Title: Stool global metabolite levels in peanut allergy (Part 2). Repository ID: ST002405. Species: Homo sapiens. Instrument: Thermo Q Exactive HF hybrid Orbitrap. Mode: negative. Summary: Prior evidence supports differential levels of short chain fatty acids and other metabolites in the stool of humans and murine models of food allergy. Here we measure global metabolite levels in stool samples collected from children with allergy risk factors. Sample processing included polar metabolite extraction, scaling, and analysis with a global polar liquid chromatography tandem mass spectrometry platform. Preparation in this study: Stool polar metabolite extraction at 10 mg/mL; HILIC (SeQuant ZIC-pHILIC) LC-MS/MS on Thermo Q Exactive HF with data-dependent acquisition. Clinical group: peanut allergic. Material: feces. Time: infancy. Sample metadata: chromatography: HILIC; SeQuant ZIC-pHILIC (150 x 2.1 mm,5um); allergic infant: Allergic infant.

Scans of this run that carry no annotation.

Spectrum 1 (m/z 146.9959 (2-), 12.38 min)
129.019 (999), 103.039 (188), 101.024 (146), 87.008 (13), 85.029 (211), 57.034 (112)

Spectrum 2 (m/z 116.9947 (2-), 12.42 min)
99.008 (92), 73.028 (999)

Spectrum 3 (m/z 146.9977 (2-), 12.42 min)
129.019 (999), 103.039 (167), 101.023 (171), 85.028 (220), 57.034 (128)

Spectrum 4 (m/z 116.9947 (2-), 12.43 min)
99.008 (103), 73.028 (999)

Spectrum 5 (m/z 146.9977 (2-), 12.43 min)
129.019 (999), 103.039 (184), 101.023 (162), 85.028 (212), 57.033 (123)

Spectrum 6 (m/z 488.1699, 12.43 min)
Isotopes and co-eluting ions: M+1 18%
410.139 (58), 326.119 (147), 300.372 (380), 300.328 (338), 209.780 (89), 183.027 (57), 163.060 (66), 162.049 (521), 161.045 (999), 143.035 (70), 114.026 (266), 113.023 (632), 101.023 (257), 97.028 (170), 95.013 (69), 89.023 (66), 85.028 (85), 83.013 (63), 77.944 (59), 73.028 (206), 71.013 (220), 59.013 (83)

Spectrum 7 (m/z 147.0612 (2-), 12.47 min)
129.019 (999), 103.039 (182), 101.023 (133), 85.028 (218), 57.033 (111)

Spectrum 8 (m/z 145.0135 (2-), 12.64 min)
154.789 (46), 145.014 (68), 132.710 (53), 107.880 (48), 107.413 (31), 101.023 (999), 96.228 (47), 90.956 (46), 82.873 (45), 75.685 (35), 75.642 (34), 73.028 (70), 64.417 (34), 58.938 (39), 57.033 (73), 54.129 (38)

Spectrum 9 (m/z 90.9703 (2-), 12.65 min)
93.000 (679), 90.970 (122), 75.961 (42), 74.990 (999), 59.966 (108), 59.012 (21)

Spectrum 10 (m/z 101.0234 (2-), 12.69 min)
101.023 (271), 82.850 (57), 82.845 (72), 79.205 (70), 73.028 (84), 69.688 (55), 69.630 (62), 69.548 (58), 69.371 (57), 66.793 (65), 60.992 (360), 58.939 (63), 58.936 (72), 56.995 (999)

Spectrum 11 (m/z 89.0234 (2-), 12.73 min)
95.060 (9), 90.729 (10), 89.023 (999), 87.008 (18), 86.364 (12), 86.213 (10), 83.435 (10), 82.410 (10), 78.983 (9), 77.945 (10), 75.655 (13), 75.504 (10), 72.348 (10), 71.013 (19), 69.410 (10), 59.013 (12)

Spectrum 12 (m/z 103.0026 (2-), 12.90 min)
103.003 (95), 59.013 (999)

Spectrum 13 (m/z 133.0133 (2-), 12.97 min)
154.680 (16), 133.013 (484), 115.003 (999), 89.023 (72), 72.992 (112), 71.013 (422)

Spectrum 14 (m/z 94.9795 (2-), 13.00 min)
94.980 (431), 76.969 (999)

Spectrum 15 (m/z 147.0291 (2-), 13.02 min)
147.029 (457), 132.819 (17), 129.019 (999), 121.924 (15), 121.787 (14), 107.882 (15), 103.039 (200), 101.023 (157), 94.001 (15), 87.008 (175), 86.367 (21), 85.439 (18), 85.029 (294), 81.768 (17), 81.695 (14), 81.600 (14), 78.118 (16), 78.099 (15), 78.018 (19), 77.947 (14), 70.700 (16), 57.034 (121)

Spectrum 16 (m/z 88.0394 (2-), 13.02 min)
88.039 (999), 86.368 (21), 85.628 (24), 81.860 (23), 81.649 (23), 81.640 (19), 81.604 (22), 79.898 (15), 78.165 (17), 78.087 (18), 77.949 (22), 75.461 (18), 74.724 (20), 71.643 (20), 71.606 (19), 54.131 (18)

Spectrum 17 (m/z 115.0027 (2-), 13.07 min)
132.775 (45), 132.763 (73), 107.883 (45), 86.710 (60), 86.360 (52), 82.686 (53), 79.127 (53), 79.014 (42), 77.945 (58), 75.762 (56), 75.734 (54), 75.708 (47), 71.013 (999), 70.040 (41), 54.127 (48)

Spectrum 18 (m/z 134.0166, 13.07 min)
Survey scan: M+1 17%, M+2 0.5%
134.017 (387), 130.035 (20), 116.006 (999), 107.883 (24), 90.027 (31), 82.931 (17), 82.899 (20), 73.995 (26), 72.992 (29), 72.016 (316), 71.013 (114), 69.939 (18), 58.936 (26)

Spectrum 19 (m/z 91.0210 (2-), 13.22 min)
96.223 (10), 93.000 (719), 91.021 (200), 82.794 (12), 75.961 (47), 74.990 (999), 69.569 (10), 59.966 (100), 59.013 (28)

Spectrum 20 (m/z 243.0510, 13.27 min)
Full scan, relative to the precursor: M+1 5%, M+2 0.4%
137.023 (21), 111.044 (82), 93.034 (47), 87.008 (999)

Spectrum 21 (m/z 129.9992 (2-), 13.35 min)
135.044 (999), 132.617 (42), 121.789 (37), 117.034 (61), 107.049 (215), 99.969 (35), 96.231 (34), 82.723 (33), 82.610 (40), 82.605 (41), 82.539 (33), 82.491 (40), 79.956 (733), 78.978 (32), 78.817 (39), 78.811 (37), 78.393 (34), 77.945 (41), 75.575 (49), 75.423 (47), 72.992 (180), 64.419 (43)

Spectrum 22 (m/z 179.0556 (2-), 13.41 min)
182.915 (12), 182.896 (14), 179.056 (999), 177.040 (16), 161.045 (493), 159.029 (50), 154.808 (17), 141.019 (46), 129.018 (11), 125.024 (54), 117.019 (93), 113.023 (16), 101.023 (47), 99.008 (101), 97.029 (30), 89.023 (11), 87.008 (366), 85.028 (60), 83.013 (14), 73.028 (36), 71.013 (107), 59.013 (64)

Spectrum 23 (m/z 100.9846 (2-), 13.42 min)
107.872 (56), 87.320 (52), 86.358 (51), 82.802 (55), 82.494 (41), 79.303 (52), 77.941 (50), 75.917 (52), 75.820 (56), 72.531 (50), 60.992 (540), 59.803 (48), 56.995 (999)

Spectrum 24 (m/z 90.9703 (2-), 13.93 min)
93.000 (700), 90.970 (152), 75.961 (50), 74.990 (999), 59.966 (100)

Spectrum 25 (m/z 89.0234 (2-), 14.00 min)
107.874 (13), 95.041 (10), 89.023 (999), 87.007 (38), 82.522 (10), 82.516 (14), 78.901 (11), 78.896 (12), 77.942 (13), 75.590 (12), 75.530 (11), 75.508 (14), 75.503 (11), 75.410 (12), 72.349 (13), 72.319 (11), 71.012 (21), 69.376 (11), 69.366 (10), 69.283 (12), 58.934 (11), 54.126 (13)

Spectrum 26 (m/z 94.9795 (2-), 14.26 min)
94.980 (433), 76.969 (999)

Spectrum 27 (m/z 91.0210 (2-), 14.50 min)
93.000 (684), 91.021 (160), 75.961 (43), 74.990 (999), 59.966 (93), 59.013 (29)

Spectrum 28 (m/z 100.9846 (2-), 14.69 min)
107.880 (36), 96.226 (42), 94.808 (40), 82.372 (42), 82.366 (38), 82.230 (39), 78.824 (42), 78.745 (41), 75.360 (48), 69.206 (49), 69.078 (34), 68.689 (34), 66.467 (34), 60.992 (533), 56.995 (999)

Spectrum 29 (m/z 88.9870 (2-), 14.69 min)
88.987 (527), 87.008 (189), 82.634 (98), 82.486 (100), 82.456 (90), 79.005 (91), 78.834 (142), 77.939 (95), 75.587 (96), 75.558 (110), 75.466 (101), 75.445 (138), 75.440 (111), 72.359 (123), 72.270 (119), 71.013 (326), 70.693 (88), 69.287 (125), 66.607 (91), 66.511 (88), 63.861 (96), 60.992 (999)

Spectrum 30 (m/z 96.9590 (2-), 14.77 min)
96.959 (999), 79.956 (83), 78.966 (37), 78.958 (36), 76.969 (12)

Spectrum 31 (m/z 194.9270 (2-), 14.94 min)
194.927 (34), 96.959 (999), 79.956 (18)

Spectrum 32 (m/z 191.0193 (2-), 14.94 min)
191.019 (305), 173.009 (36), 129.019 (88), 111.008 (999), 87.008 (309), 85.029 (156), 57.034 (37)

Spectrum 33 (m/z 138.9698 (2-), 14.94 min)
154.536 (33), 138.970 (497), 132.493 (26), 107.888 (28), 105.054 (19), 94.980 (999), 86.370 (25), 82.626 (18), 79.956 (718), 79.019 (18), 78.744 (17), 64.418 (19), 58.940 (24), 54.132 (22), 54.023 (16)

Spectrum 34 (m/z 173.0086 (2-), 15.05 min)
182.957 (16), 173.009 (60), 159.064 (10), 154.959 (12), 154.946 (40), 154.858 (16), 132.764 (12), 129.019 (349), 111.008 (211), 107.882 (14), 100.329 (11), 86.365 (11), 85.029 (999), 82.907 (14), 79.263 (11), 79.257 (13), 75.807 (12), 75.756 (11), 72.655 (10), 70.697 (14), 69.577 (11)

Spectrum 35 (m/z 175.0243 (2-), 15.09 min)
175.024 (207), 157.014 (999), 131.034 (61), 113.024 (84), 87.044 (155), 71.013 (22), 69.034 (153)

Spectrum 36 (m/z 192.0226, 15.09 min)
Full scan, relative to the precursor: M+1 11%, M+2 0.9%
192.023 (340), 182.859 (15), 174.011 (47), 130.022 (92), 129.018 (14), 112.011 (999), 111.008 (242), 107.881 (14), 88.011 (192), 87.008 (196), 86.032 (120), 85.028 (62), 83.040 (10), 79.042 (14), 77.947 (15), 77.889 (12), 68.021 (11), 57.033 (19)

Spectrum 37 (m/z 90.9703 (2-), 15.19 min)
93.000 (690), 90.970 (180), 75.961 (49), 74.990 (999), 59.966 (106), 59.013 (24)

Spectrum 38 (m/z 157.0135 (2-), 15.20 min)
157.014 (426), 115.003 (11), 113.024 (292), 90.970 (157), 85.029 (39), 71.013 (142), 69.034 (999)

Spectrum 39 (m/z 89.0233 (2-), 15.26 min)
109.892 (10), 107.885 (11), 96.230 (10), 89.023 (999), 87.008 (17), 86.366 (11), 82.711 (9), 82.262 (10), 82.216 (9), 82.034 (11), 81.952 (10), 81.927 (11), 78.326 (9), 77.945 (13), 75.157 (11), 75.153 (13), 75.034 (10), 74.961 (9), 71.013 (19), 69.237 (9), 65.815 (9), 59.013 (10)

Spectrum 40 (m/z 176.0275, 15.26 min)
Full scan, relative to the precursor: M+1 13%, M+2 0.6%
176.028 (208), 158.017 (999), 132.038 (43), 114.027 (65), 113.024 (12), 88.048 (99), 87.044 (45), 71.013 (14), 70.037 (88), 69.034 (48)

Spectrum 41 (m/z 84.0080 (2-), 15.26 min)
104.866 (866), 102.962 (764), 86.443 (916), 86.360 (896), 81.804 (772), 78.959 (839), 78.891 (963), 75.618 (829), 75.561 (775), 75.556 (999), 75.536 (904), 75.494 (875), 75.486 (948), 72.378 (902), 69.469 (653), 69.442 (773), 69.397 (927), 69.393 (890), 66.592 (754), 59.121 (728), 54.035 (646)

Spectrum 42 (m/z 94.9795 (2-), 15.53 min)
94.980 (395), 76.969 (999)

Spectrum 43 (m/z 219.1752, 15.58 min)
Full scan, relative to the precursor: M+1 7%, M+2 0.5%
219.176 (999), 183.033 (11), 183.014 (9), 154.908 (9), 138.837 (7), 119.850 (7), 91.069 (9), 83.008 (8), 82.987 (7), 82.949 (8), 82.943 (8), 82.937 (10), 82.872 (8), 77.946 (9), 75.894 (11), 75.889 (11)

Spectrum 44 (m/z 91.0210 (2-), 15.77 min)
93.000 (742), 91.021 (209), 75.961 (50), 74.990 (999), 59.966 (126), 59.012 (25)

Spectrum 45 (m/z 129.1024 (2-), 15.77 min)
133.645 (55), 132.439 (51), 132.427 (58), 129.103 (999), 112.076 (205), 96.225 (63), 85.076 (48), 83.060 (187), 82.442 (46), 82.383 (47), 82.359 (45), 78.735 (56), 77.944 (50), 75.488 (53), 75.446 (61), 75.407 (67), 75.328 (68), 72.158 (55), 69.254 (52), 69.204 (48), 69.184 (49), 58.029 (672)

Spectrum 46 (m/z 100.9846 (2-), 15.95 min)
107.881 (65), 104.816 (36), 82.672 (44), 79.090 (43), 75.690 (46), 75.685 (44), 70.921 (42), 70.696 (36), 69.512 (43), 69.469 (37), 64.416 (48), 64.018 (39), 61.146 (34), 60.992 (562), 58.937 (62), 56.995 (999), 54.127 (39)

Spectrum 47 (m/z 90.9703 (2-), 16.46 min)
93.000 (679), 90.970 (167), 75.961 (52), 74.990 (999), 59.966 (104), 59.013 (20)

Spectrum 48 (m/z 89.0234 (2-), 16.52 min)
89.023 (999), 87.007 (15), 82.407 (9), 82.378 (11), 82.309 (9), 78.905 (8), 78.802 (8), 78.771 (9), 77.945 (10), 75.412 (10), 75.369 (9), 75.308 (11), 72.212 (9), 71.012 (20), 69.234 (9), 69.230 (9), 69.168 (9), 60.334 (8)

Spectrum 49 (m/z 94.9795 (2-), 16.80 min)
94.980 (446), 76.969 (999)

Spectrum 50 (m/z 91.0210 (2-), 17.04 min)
93.000 (678), 91.021 (170), 75.961 (53), 74.990 (999), 59.966 (122), 59.013 (14)

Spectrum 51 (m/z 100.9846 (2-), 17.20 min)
111.041 (35), 96.225 (57), 84.683 (33), 79.245 (31), 79.086 (42), 79.081 (38), 78.985 (39), 77.942 (43), 75.749 (45), 75.682 (42), 75.653 (45), 75.618 (41), 73.028 (43), 69.641 (30), 69.565 (34), 69.505 (31), 66.621 (39), 60.992 (519), 58.936 (39), 56.995 (999), 54.128 (34), 54.125 (37)

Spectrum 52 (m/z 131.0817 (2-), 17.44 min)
132.621 (23), 131.082 (999), 107.872 (26), 96.222 (15), 87.042 (17), 86.361 (18), 85.065 (58), 79.167 (16), 78.874 (20), 77.937 (20), 75.259 (14), 72.588 (18), 72.245 (15), 70.693 (16), 69.621 (13), 69.306 (15), 69.033 (18), 56.969 (13), 53.372 (15)

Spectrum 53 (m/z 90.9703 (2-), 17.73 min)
93.000 (659), 90.970 (184), 75.961 (48), 74.990 (999), 59.966 (118)

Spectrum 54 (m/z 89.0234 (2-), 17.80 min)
107.870 (13), 95.436 (11), 90.782 (11), 89.023 (999), 87.007 (16), 82.796 (12), 82.776 (12), 79.217 (11), 79.156 (13), 77.934 (10), 75.844 (10), 75.814 (10), 75.808 (12), 75.794 (10), 75.750 (12), 75.746 (11), 75.733 (12), 75.694 (12), 72.647 (11), 72.560 (13), 71.013 (33), 69.568 (10)

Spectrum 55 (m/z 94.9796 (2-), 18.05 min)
94.980 (414), 76.969 (999)

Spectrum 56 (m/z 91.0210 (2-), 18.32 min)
93.000 (705), 91.021 (170), 75.961 (42), 74.990 (999), 59.966 (122), 59.013 (21)

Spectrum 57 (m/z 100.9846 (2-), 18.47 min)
107.879 (54), 83.100 (34), 75.631 (44), 72.736 (55), 69.702 (40), 69.529 (46), 64.414 (40), 60.992 (536), 59.413 (33), 56.995 (999), 54.126 (43), 51.747 (35)

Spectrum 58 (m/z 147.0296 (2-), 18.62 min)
155.139 (84), 154.897 (60), 133.678 (58), 133.009 (70), 130.220 (62), 121.781 (76), 104.592 (72), 96.224 (77), 94.729 (64), 86.363 (95), 86.149 (61), 86.113 (84), 85.938 (61), 78.446 (62), 77.884 (66), 75.179 (80), 72.038 (65), 66.460 (54), 61.987 (999), 56.119 (52), 54.126 (75)

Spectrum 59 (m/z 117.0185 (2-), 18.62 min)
132.713 (326), 121.778 (193), 107.873 (249), 100.678 (174), 99.924 (999), 96.221 (230), 96.203 (196), 93.573 (175), 79.179 (186), 77.939 (248), 73.028 (869), 72.718 (217), 71.049 (343), 70.694 (163), 69.668 (174), 63.829 (167), 58.950 (171), 58.931 (216), 54.122 (215)

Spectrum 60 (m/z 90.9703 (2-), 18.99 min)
93.000 (697), 90.970 (193), 75.961 (46), 74.990 (999), 59.966 (107)
